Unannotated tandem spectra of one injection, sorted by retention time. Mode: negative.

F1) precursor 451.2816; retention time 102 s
m/z (Th) & height \\
61.9875 & 30 \\
78.9566 & 30 \\
110.9869 & 30 \\
115.0393 & 30 \\
134.0500 & 45 \\
138.9833 & 30 \\
169.0948 & 30 \\
181.1593 & 60 \\
185.0188 & 30 \\
225.1452 & 45 \\
255.2303 & 30 \\
283.2621 & 999 \\
288.1380 & 30 \\
375.0322 & 30 \\
391.0087 & 45 \\
391.0281 & 30 \\

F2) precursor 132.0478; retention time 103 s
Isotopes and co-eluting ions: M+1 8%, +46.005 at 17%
m/z (Th) & height \\
41.9980 & 999 \\

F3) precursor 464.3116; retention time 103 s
m/z (Th) & height \\
59.0138 & 62 \\
61.9842 & 119 \\
61.9930 & 119 \\
78.9541 & 62 \\
78.9616 & 119 \\
83.0449 & 62 \\
110.9899 & 119 \\
129.0525 & 62 \\
140.0089 & 119 \\
153.0030 & 119 \\
167.0110 & 182 \\
168.0458 & 62 \\
168.0640 & 62 \\
179.0341 & 62 \\
196.0303 & 119 \\
224.0775 & 119 \\
224.1343 & 62 \\
239.2343 & 62 \\
241.0568 & 62 \\
267.2712 & 62 \\
287.1324 & 62 \\
299.1608 & 62 \\
316.9728 & 62 \\
353.0428 & 62 \\
375.0132 & 62 \\
375.0349 & 62 \\
375.2145 & 62 \\
376.0261 & 62 \\
407.2476 & 238 \\
420.3382 & 62 \\
464.3100 & 999 \\

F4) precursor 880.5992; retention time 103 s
m/z (Th) & height \\
61.9875 & 259 \\
61.9953 & 136 \\
88.0044 & 259 \\
92.9234 & 136 \\
94.9157 & 136 \\
94.9239 & 136 \\
96.9594 & 136 \\
119.9465 & 518 \\
121.0277 & 518 \\
121.9445 & 259 \\
122.9786 & 136 \\
148.0349 & 259 \\
189.0079 & 136 \\
281.2414 & 259 \\
327.2363 & 136 \\
407.2419 & 136 \\
464.3312 & 259 \\
699.4810 & 136 \\
716.5372 & 136 \\
728.5026 & 136 \\
744.5414 & 801 \\
745.5616 & 136 \\
770.5607 & 136 \\
798.5110 & 136 \\
805.5905 & 259 \\
805.6064 & 136 \\
806.5519 & 395 \\
806.5838 & 690 \\
807.5498 & 136 \\
821.4852 & 136 \\
830.5879 & 259 \\
861.0437 & 136 \\
877.7277 & 136 \\
880.6025 & 999 \\

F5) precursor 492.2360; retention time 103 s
m/z (Th) & height \\
61.9875 & 356 \\
78.9554 & 178 \\
121.0277 & 178 \\
353.0480 & 178 \\
354.0282 & 178 \\
375.0186 & 178 \\
376.0179 & 178 \\
376.0479 & 178 \\
407.2447 & 999 \\
407.2674 & 711 \\
408.2662 & 178 \\
418.2924 & 178 \\
418.3068 & 178 \\
448.2855 & 178 \\
474.9615 & 356 \\

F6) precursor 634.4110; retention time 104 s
m/z (Th) & height \\
171.1033 & 999 \\
255.2236 & 291 \\
283.2574 & 146 \\
333.0035 & 146 \\
407.2447 & 146 \\
480.2956 & 146 \\
492.3307 & 146 \\
492.3494 & 146 \\
563.3110 & 146 \\
598.3430 & 146 \\
634.4069 & 437 \\

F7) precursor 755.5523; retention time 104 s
m/z (Th) & height \\
152.9978 & 76 \\
253.2072 & 76 \\
255.2303 & 153 \\
267.2275 & 153 \\
279.2255 & 76 \\
280.2337 & 76 \\
281.2484 & 382 \\
282.2485 & 153 \\
283.2739 & 76 \\
305.2405 & 153 \\
391.2227 & 229 \\
451.2475 & 76 \\
478.3053 & 76 \\
560.3435 & 76 \\
634.4140 & 76 \\
634.4423 & 76 \\
673.4902 & 382 \\
673.5376 & 76 \\
674.4678 & 76 \\
674.4897 & 153 \\
703.5524 & 229 \\
705.5179 & 153 \\
737.4653 & 76 \\
753.2047 & 76 \\
755.5473 & 999 \\

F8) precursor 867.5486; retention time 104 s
m/z (Th) & height \\
61.9897 & 243 \\
111.0165 & 122 \\
281.2484 & 243 \\
282.2579 & 122 \\
303.2283 & 243 \\
305.2405 & 122 \\
329.2347 & 122 \\
423.2847 & 122 \\
673.4537 & 243 \\
673.4902 & 365 \\
703.5450 & 122 \\
716.5485 & 122 \\
723.4974 & 122 \\
731.5550 & 243 \\
755.4392 & 122 \\
755.4701 & 122 \\
755.4933 & 122 \\
755.5358 & 243 \\
755.5628 & 365 \\
756.5867 & 365 \\
756.6021 & 122 \\
766.4978 & 122 \\
769.4962 & 122 \\
790.5264 & 122 \\
792.5504 & 243 \\
792.5702 & 122 \\
793.5714 & 999 \\
794.5652 & 365 \\
809.5516 & 122 \\
817.5231 & 122 \\
817.5673 & 365 \\
817.5833 & 243 \\

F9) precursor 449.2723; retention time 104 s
m/z (Th) & height \\
59.0105 & 30 \\
61.9864 & 58 \\
78.9566 & 58 \\
110.9794 & 30 \\
114.0467 & 58 \\
115.0453 & 88 \\
117.9587 & 30 \\
152.9907 & 30 \\
158.0265 & 30 \\
167.0108 & 58 \\
169.0855 & 30 \\
169.1002 & 88 \\
174.0529 & 58 \\
180.0356 & 30 \\
185.0225 & 58 \\
192.0509 & 30 \\
199.0180 & 88 \\
223.0479 & 30 \\
223.8923 & 30 \\
225.8413 & 58 \\
226.2301 & 30 \\
227.8200 & 30 \\
228.0088 & 30 \\
243.0066 & 116 \\
243.0197 & 30 \\
253.2026 & 30 \\
255.1201 & 88 \\
281.2482 & 999 \\
282.2482 & 58 \\
287.1393 & 88 \\
311.0788 & 30 \\
337.1392 & 30 \\
353.3250 & 30 \\
367.2979 & 30 \\
374.9966 & 30 \\
375.0265 & 58 \\

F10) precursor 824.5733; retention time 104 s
m/z (Th) & height \\
61.9897 & 35 \\
92.9288 & 101 \\
119.9433 & 35 \\
121.9429 & 35 \\
185.0187 & 35 \\
255.2301 & 35 \\
281.2435 & 133 \\
282.2530 & 35 \\
303.2281 & 133 \\
309.2697 & 35 \\
327.2335 & 66 \\
414.9823 & 35 \\
449.1513 & 133 \\
452.2656 & 35 \\
464.3096 & 35 \\
687.5468 & 66 \\
688.5751 & 66 \\
742.4642 & 35 \\
742.5370 & 382 \\
743.5367 & 35 \\
748.4875 & 35 \\
748.5183 & 35 \\
749.5450 & 35 \\
750.4802 & 98 \\
750.5379 & 999 \\
751.5314 & 66 \\
751.5661 & 101 \\
764.4990 & 66 \\
767.5207 & 35 \\
770.1623 & 35 \\
772.5272 & 66 \\
772.5779 & 259 \\
774.5476 & 275 \\
774.6063 & 66 \\
774.6337 & 35 \\
824.5845 & 405 \\

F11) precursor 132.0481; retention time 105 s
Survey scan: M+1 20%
m/z (Th) & height \\
60.9782 & 999 \\
63.9386 & 999 \\

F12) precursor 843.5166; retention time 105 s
m/z (Th) & height \\
61.9886 & 45 \\
141.0132 & 30 \\
279.2276 & 30 \\
280.2335 & 30 \\
280.2429 & 45 \\
281.2411 & 74 \\
723.4931 & 30 \\
742.5255 & 30 \\
742.5638 & 30 \\
768.5565 & 74 \\
769.5580 & 675 \\
770.5601 & 999 \\
785.4927 & 30 \\
791.5098 & 30 \\
791.5572 & 30 \\
792.5300 & 30 \\
793.5549 & 59 \\
793.5707 & 45 \\
794.5646 & 30 \\
794.5804 & 30 \\

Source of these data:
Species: Homo sapiens
Instrument: ABI Sciex 6600 TripleTOF
Genotype: wild type
Strain: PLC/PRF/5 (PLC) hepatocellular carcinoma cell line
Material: Cultured cells
Sample: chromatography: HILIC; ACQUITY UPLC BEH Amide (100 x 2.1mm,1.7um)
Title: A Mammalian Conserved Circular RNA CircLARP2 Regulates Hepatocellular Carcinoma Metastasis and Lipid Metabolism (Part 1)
